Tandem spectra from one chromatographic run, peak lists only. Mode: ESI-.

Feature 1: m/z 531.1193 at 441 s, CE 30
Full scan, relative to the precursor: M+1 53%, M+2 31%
116.9293 (7), 200.8600 (8), 244.8314 (100), 245.8325 (8), 246.8479 (5), 259.8187 (49), 260.8260 (31), 277.8291 (7), 396.1954 (5), 467.1048 (5), 495.1018 (10), 512.1730 (6), 513.1766 (7), 531.1223 (10)

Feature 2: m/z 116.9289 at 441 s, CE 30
99.9261 (2), 116.9290 (100)

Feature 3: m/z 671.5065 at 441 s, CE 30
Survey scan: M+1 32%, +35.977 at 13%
78.9593 (6), 95.9764 (1), 96.9700 (1), 116.9290 (3), 120.9715 (1), 152.9964 (16), 255.2337 (32), 256.2368 (2), 279.2340 (13), 374.2884 (1), 391.2267 (3), 409.2356 (2), 653.4949 (2), 671.5057 (100)

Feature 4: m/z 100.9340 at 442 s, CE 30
73.0299 (1), 100.9340 (100)

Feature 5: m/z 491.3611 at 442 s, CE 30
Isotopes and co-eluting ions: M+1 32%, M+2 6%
331.2693 (2), 433.2647 (100), 434.2671 (13), 445.3551 (2)

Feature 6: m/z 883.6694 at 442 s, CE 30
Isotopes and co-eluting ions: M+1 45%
116.9291 (18), 196.8964 (6), 279.2343 (11), 518.1960 (8), 533.2222 (13), 583.2101 (11), 625.2499 (16), 626.2578 (6), 705.5007 (100), 706.5094 (23), 714.1306 (7), 715.1210 (7), 819.5892 (25), 820.5878 (9)

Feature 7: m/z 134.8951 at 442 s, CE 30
134.8684 (3), 134.8952 (100), 134.9221 (1), 134.9397 (1)

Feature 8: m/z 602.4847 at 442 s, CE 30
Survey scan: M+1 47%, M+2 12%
66.9442 (4), 67.0555 (1), 80.9656 (1), 512.1697 (1), 602.4841 (100)

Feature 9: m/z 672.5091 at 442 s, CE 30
78.9593 (12), 95.9764 (3), 96.9605 (4), 116.9293 (3), 120.9720 (3), 152.9964 (27), 255.2338 (43), 256.2373 (11), 279.2337 (11), 280.2369 (5), 281.2496 (17), 391.2292 (3), 626.5775 (4), 672.5070 (100)

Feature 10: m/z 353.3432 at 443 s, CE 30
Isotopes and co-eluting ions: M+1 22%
353.2002 (2), 353.3441 (100)

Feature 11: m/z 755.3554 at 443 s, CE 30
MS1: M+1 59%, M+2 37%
116.9290 (100), 152.9965 (56), 277.2180 (20), 278.2216 (18), 279.2337 (45), 280.2371 (7), 339.3279 (91), 340.3311 (66), 341.3338 (7), 364.2557 (7), 423.4227 (30), 584.3003 (16), 585.3029 (17), 586.2994 (9)

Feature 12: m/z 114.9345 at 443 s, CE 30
97.9317 (2), 114.9346 (100)

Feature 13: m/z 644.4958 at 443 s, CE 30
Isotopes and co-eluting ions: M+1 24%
116.9287 (2), 117.9290 (1), 378.2686 (1), 511.1713 (2), 512.1714 (6), 513.1644 (2), 627.5234 (6), 644.4949 (100)

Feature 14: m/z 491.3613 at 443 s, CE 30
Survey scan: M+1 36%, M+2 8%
155.1130 (4), 221.8997 (5), 266.3020 (4), 283.2645 (5), 283.9166 (5), 433.2661 (7), 434.2656 (57), 435.2649 (100), 436.2679 (10)

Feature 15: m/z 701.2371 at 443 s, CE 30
78.9595 (11), 116.9290 (100), 152.9964 (29), 253.2183 (7), 255.2336 (18), 267.2344 (7), 279.2348 (7), 281.2493 (24), 283.2653 (45), 284.2679 (9), 367.3589 (13), 368.3641 (13), 654.6094 (14), 655.3380 (19)

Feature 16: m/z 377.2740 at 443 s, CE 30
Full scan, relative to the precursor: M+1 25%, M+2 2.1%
72.9676 (86), 96.0248 (86), 153.5425 (94), 168.2661 (100), 331.2716 (100)

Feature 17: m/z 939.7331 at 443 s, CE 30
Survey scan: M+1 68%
99.9263 (13), 100.9342 (8), 112.0679 (7), 116.9291 (100), 117.9291 (17), 209.7954 (8), 234.2199 (7), 241.2172 (7), 279.2340 (14), 528.1834 (13), 542.2044 (13), 543.2136 (16), 592.4399 (8)

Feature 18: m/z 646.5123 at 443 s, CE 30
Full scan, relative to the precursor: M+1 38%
78.9594 (2), 96.9604 (2), 152.9964 (5), 255.2337 (15), 378.2693 (2), 391.2313 (2), 420.2815 (1), 469.2142 (5), 514.1689 (2), 583.2955 (3), 627.5226 (15), 628.5260 (14), 629.5281 (2), 646.5083 (100)

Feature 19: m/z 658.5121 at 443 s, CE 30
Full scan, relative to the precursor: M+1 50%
96.9604 (6), 110.9854 (1), 116.9291 (8), 153.1888 (1), 255.2342 (1), 259.9040 (1), 351.1503 (1), 375.2206 (1), 390.2713 (2), 658.5100 (100)

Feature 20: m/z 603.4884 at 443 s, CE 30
66.9441 (4), 67.0556 (4), 80.9656 (2), 82.9612 (1), 116.9288 (3), 165.1611 (1), 513.1661 (1), 520.5097 (1), 603.4880 (100)

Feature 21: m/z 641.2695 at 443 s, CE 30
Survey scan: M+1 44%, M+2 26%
116.9290 (73), 117.9291 (18), 118.9277 (7), 463.2775 (4), 464.2726 (13), 465.2731 (9), 505.3226 (4), 506.3264 (15), 507.3237 (8), 511.0720 (4), 511.1696 (100), 512.1730 (17), 596.5688 (3), 625.2574 (7)

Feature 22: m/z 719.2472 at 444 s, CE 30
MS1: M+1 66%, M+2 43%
78.9596 (4), 114.9345 (3), 116.9290 (100), 117.9290 (5), 152.9966 (7), 227.2022 (3), 241.2184 (11), 253.2182 (44), 254.2212 (7), 255.2338 (22), 267.2329 (6), 281.2495 (3), 583.3014 (3), 628.5307 (4)

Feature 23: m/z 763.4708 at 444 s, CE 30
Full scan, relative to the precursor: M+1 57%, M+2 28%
99.9265 (4), 114.9351 (2), 116.9290 (100), 117.9296 (5), 255.2341 (7), 269.2491 (6), 283.2656 (4), 554.5142 (3), 555.5189 (2), 584.3092 (3), 585.3016 (7), 627.5248 (23), 628.5286 (3), 630.5314 (4)

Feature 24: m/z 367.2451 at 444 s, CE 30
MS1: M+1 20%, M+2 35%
367.1960 (1), 367.2387 (1), 367.2627 (1), 367.3595 (100)

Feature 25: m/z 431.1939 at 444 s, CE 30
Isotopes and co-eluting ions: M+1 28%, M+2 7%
57.8971 (1), 100.9335 (2), 160.9010 (2), 162.9167 (12), 163.9158 (2), 177.9037 (8), 178.9120 (19), 179.9145 (1), 220.9592 (2), 256.0775 (1), 317.3248 (1), 413.1838 (16), 414.1834 (2), 431.1945 (100)

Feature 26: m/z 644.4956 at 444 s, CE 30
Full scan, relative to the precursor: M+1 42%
96.9605 (2), 116.9287 (2), 152.9960 (2), 279.2326 (1), 378.2697 (2), 391.2358 (2), 511.1701 (2), 512.1691 (2), 513.1684 (10), 514.1676 (1), 627.5234 (39), 627.6551 (2), 628.5254 (6), 644.4944 (100)

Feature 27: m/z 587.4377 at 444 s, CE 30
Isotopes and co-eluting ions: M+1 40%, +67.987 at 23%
239.2029 (3), 253.2181 (100), 254.2210 (6), 255.2339 (22), 333.2118 (27), 541.2537 (9), 542.2552 (2)

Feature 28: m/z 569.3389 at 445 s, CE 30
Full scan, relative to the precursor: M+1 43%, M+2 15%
271.2288 (2), 326.2715 (2), 391.2354 (61), 392.2377 (100), 393.2357 (78), 394.2356 (8), 506.3279 (4), 507.3239 (3), 524.3336 (4), 525.3336 (5)

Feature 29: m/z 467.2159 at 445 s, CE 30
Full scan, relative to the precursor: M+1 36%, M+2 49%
51.9136 (5), 112.0695 (2), 126.9751 (2), 130.0680 (2), 329.0379 (2), 409.1359 (16), 410.1381 (3), 427.1479 (2), 451.1808 (3), 467.2160 (100)

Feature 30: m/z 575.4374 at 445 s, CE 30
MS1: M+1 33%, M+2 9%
241.2181 (100), 242.2215 (45), 333.2118 (22), 334.2151 (14), 575.4399 (5)

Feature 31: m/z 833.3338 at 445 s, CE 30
99.9261 (3), 116.9291 (65), 117.9290 (4), 168.0440 (5), 255.2336 (4), 279.2342 (2), 281.2497 (100), 282.2528 (18), 283.2654 (36), 284.2689 (6), 309.2791 (2), 508.3434 (4), 772.6454 (7), 773.6339 (3)

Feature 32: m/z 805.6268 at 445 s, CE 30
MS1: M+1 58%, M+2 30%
100.9340 (3), 116.9288 (3), 253.2188 (3), 255.2342 (9), 256.2373 (3), 281.2495 (18), 282.2529 (9), 389.1190 (2), 503.0563 (2), 627.5236 (100), 628.5260 (18), 714.3600 (4), 759.6226 (5)

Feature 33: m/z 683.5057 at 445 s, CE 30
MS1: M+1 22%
75.9462 (5), 96.9606 (3), 116.9281 (2), 120.9720 (3), 417.2814 (2), 505.3224 (76), 506.3241 (13), 637.4175 (2), 683.5062 (100)

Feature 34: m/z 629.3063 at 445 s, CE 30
451.2039 (2), 461.0995 (44), 462.1009 (7), 575.1887 (4), 582.5499 (3), 583.3001 (100), 584.3011 (18)

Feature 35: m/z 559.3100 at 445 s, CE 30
79.9577 (23), 227.2026 (94), 391.2357 (100)

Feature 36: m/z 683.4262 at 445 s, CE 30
75.9464 (8), 95.9760 (3), 96.9602 (2), 116.9288 (4), 120.9715 (5), 417.2813 (3), 505.3227 (100), 506.3242 (14), 665.4922 (3)

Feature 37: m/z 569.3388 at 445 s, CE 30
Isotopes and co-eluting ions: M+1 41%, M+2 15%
255.2350 (2), 271.2290 (4), 314.2719 (3), 391.2360 (58), 392.2379 (100), 393.2356 (81), 394.2361 (6), 506.3265 (4), 507.3250 (4), 524.3347 (3), 525.3334 (4)

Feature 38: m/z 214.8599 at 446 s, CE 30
50.8983 (2), 59.9881 (2), 114.9346 (17), 116.9291 (21), 122.8355 (2), 134.0074 (4), 150.0017 (3), 197.8573 (100), 198.8575 (3), 214.8601 (90)

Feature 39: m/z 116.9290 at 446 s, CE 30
99.9262 (2), 116.9291 (100)

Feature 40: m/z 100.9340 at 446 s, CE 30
73.0298 (1), 100.9340 (100)

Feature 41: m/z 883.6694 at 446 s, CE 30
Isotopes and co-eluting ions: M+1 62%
116.9292 (12), 279.2348 (11), 283.2668 (8), 518.1988 (12), 533.2236 (13), 583.2100 (11), 625.2560 (23), 626.2573 (7), 677.6270 (9), 705.5008 (100), 706.4974 (20), 713.1227 (8), 715.1404 (7), 819.5858 (28)

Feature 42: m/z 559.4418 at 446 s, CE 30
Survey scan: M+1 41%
79.9576 (1), 227.2014 (2), 391.2343 (2), 559.4421 (100)

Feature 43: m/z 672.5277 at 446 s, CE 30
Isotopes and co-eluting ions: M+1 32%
78.9594 (8), 96.9605 (7), 96.9689 (1), 116.9292 (3), 152.9964 (20), 255.2339 (30), 256.2374 (10), 279.2334 (6), 280.2374 (4), 281.2497 (16), 391.2277 (3), 409.2394 (2), 626.5800 (3), 672.5249 (100)

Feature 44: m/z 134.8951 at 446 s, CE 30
134.8666 (3), 134.8952 (100), 134.9167 (1), 134.9218 (1), 134.9396 (1)

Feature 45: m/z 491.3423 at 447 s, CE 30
433.2651 (100), 434.2662 (12)

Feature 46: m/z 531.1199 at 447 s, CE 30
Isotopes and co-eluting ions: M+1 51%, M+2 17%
116.9292 (8), 200.8595 (10), 244.8317 (100), 245.8326 (12), 246.8475 (7), 259.8187 (44), 260.8253 (36), 261.8305 (5), 277.8291 (9), 396.1951 (5), 467.1055 (8), 495.1010 (12), 513.1742 (5), 531.1165 (14)

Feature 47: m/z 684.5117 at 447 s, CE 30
76.0583 (4), 95.9762 (3), 116.9288 (3), 120.9716 (3), 267.2345 (4), 353.3432 (4), 382.3703 (5), 394.3679 (4), 417.2805 (2), 505.3217 (14), 506.3239 (38), 507.3224 (8), 638.6149 (4), 684.5084 (100)

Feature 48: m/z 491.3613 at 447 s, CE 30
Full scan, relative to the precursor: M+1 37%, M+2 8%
433.2649 (100), 434.2676 (13)

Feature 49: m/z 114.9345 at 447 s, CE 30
97.9317 (2), 114.9346 (100)

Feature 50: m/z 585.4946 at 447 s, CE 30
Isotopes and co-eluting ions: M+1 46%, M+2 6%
61.9886 (8), 253.2182 (100), 254.2215 (6)

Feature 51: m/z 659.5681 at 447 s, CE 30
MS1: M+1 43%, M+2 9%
78.9599 (1), 96.9613 (1), 100.9337 (1), 110.9865 (1), 116.9290 (5), 239.2021 (1), 241.2199 (1), 253.2194 (1), 255.2355 (1), 294.7700 (1), 421.4172 (1), 494.0448 (1), 526.9182 (1), 659.5716 (100)

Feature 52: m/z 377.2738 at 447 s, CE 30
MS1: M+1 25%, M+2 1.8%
51.2367 (95), 55.6689 (96), 56.0000 (100), 74.4201 (94), 215.9472 (85)

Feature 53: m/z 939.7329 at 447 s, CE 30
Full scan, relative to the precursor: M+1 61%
99.9263 (10), 116.9291 (100), 117.9296 (17), 120.9744 (6), 241.2188 (9), 253.2169 (8), 279.2343 (17), 528.1891 (12), 542.2116 (17), 543.2100 (14), 602.4697 (7), 614.2244 (8), 893.5188 (11)

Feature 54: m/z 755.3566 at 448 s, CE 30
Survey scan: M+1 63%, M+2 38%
114.9348 (6), 116.9290 (100), 152.9965 (37), 277.2176 (17), 278.2220 (9), 279.2332 (27), 339.3278 (63), 340.3312 (43), 341.3345 (5), 423.4222 (17), 475.3225 (5), 584.2981 (11), 585.3016 (14), 586.2978 (8)

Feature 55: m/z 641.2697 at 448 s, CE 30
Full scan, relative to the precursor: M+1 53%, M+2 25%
99.9261 (3), 116.9290 (100), 117.9291 (4), 463.2758 (16), 505.3232 (15), 506.3236 (2), 508.3237 (3)

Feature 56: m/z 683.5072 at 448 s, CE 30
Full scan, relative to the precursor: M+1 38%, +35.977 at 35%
75.9468 (4), 95.9764 (2), 116.9290 (3), 120.9719 (3), 417.2818 (2), 505.3226 (78), 506.3243 (16), 637.4216 (2), 683.5062 (100)

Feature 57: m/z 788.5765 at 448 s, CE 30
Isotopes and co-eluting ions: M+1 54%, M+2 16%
96.9605 (6), 116.9289 (13), 117.9294 (1), 196.8948 (1), 211.0291 (2), 253.2164 (1), 281.2496 (4), 282.2524 (2), 283.2646 (1), 295.2657 (4), 296.2697 (1), 713.5422 (12), 714.5363 (2), 788.5744 (100)

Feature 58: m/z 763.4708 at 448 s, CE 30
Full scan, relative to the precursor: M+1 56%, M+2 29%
99.9266 (2), 114.9350 (2), 116.9290 (100), 117.9293 (5), 202.0996 (2), 255.2342 (7), 269.2501 (4), 283.2654 (3), 554.5191 (3), 584.3060 (3), 585.3009 (5), 627.5244 (20), 628.5237 (4), 630.5291 (4)

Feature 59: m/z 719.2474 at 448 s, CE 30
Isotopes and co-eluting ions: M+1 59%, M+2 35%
78.9595 (3), 116.9290 (100), 117.9294 (4), 152.9965 (4), 227.2025 (2), 241.2184 (9), 253.2182 (31), 254.2226 (6), 255.2334 (19), 267.2338 (5), 281.2497 (2), 282.2535 (2), 628.5227 (4), 673.5709 (2)

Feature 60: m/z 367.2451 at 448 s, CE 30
367.1976 (1), 367.2384 (1), 367.3595 (100)

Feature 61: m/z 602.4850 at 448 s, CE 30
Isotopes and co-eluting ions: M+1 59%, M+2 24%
66.9441 (4), 116.9285 (1), 233.9865 (1), 241.2180 (11), 255.2356 (1), 267.2328 (1), 512.1727 (1), 513.1715 (1), 602.4845 (100)

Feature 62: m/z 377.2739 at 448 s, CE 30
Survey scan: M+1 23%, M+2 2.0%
87.8838 (23), 265.5122 (24), 283.2666 (100), 297.0368 (21)

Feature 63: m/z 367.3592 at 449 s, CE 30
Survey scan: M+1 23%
367.1972 (1), 367.3596 (100)

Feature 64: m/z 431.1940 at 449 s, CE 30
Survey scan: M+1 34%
76.9452 (2), 78.0033 (2), 100.9338 (3), 104.9740 (2), 160.9005 (2), 162.9165 (17), 177.9042 (7), 178.9116 (27), 179.9194 (2), 187.9242 (2), 205.9349 (2), 413.1843 (16), 416.8975 (2), 431.1944 (100)

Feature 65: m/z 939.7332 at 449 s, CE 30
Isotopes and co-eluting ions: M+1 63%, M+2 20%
99.9260 (13), 116.9290 (100), 117.9291 (14), 147.0310 (7), 281.2499 (14), 283.2693 (10), 505.3271 (13), 557.4171 (9), 755.0790 (9)

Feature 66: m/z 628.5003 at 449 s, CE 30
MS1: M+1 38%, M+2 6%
69.9460 (1), 116.9294 (1), 356.3169 (1), 461.0994 (11), 575.1860 (1), 582.5493 (2), 583.3002 (19), 583.4207 (1), 628.5002 (100)

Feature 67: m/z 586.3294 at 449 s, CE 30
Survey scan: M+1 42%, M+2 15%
61.9886 (53), 159.0861 (2), 241.2187 (5), 253.2182 (100), 254.2224 (15), 255.2338 (3), 333.2109 (2), 541.2573 (6), 555.2607 (2), 567.2980 (3)

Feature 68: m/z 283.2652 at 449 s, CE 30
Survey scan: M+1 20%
283.1569 (1), 283.1829 (1), 283.2652 (100), 283.3484 (1)

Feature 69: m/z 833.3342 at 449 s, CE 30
99.9262 (4), 116.9291 (100), 117.9293 (6), 168.0439 (6), 224.0705 (3), 255.2339 (4), 279.2339 (2), 281.2497 (93), 282.2531 (16), 283.2653 (32), 284.2689 (5), 309.2811 (3), 508.3470 (3), 772.6436 (6)

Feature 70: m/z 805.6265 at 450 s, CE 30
100.9343 (3), 116.9296 (4), 236.9272 (3), 253.2181 (4), 255.2338 (9), 281.2496 (17), 282.2533 (9), 389.1200 (3), 503.0579 (3), 505.0542 (3), 627.5236 (100), 628.5259 (17), 714.3619 (8), 759.6174 (4)

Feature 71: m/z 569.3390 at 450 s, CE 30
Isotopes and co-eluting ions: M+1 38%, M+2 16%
391.2353 (100), 392.2377 (14), 505.3223 (3), 523.3336 (5)

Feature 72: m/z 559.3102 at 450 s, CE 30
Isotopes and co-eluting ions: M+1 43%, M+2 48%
227.2030 (28), 228.0753 (15), 391.2361 (100), 557.3246 (17)

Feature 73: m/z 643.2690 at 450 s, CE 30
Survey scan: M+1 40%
116.9290 (88), 117.9290 (19), 118.9266 (8), 283.2659 (8), 463.2797 (3), 464.2790 (13), 465.2759 (6), 505.3220 (5), 506.3233 (8), 507.3229 (7), 511.1695 (100), 512.1710 (18), 596.5661 (3), 625.2579 (7)

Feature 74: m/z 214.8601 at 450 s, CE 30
114.9344 (17), 116.9292 (18), 134.0074 (7), 197.8573 (100), 198.8569 (3), 214.8601 (91)

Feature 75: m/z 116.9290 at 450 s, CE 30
99.9262 (2), 116.9291 (100)

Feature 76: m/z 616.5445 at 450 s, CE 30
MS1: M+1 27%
144.8656 (89), 212.1264 (91), 311.3537 (100), 322.0569 (91)

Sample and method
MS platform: Thermo Orbitrap Exploris 120
Material: sterilized milk culture
Group: thermophile
Method: negative ion mode
Treatment: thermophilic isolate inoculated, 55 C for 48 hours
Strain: isolate DR1
This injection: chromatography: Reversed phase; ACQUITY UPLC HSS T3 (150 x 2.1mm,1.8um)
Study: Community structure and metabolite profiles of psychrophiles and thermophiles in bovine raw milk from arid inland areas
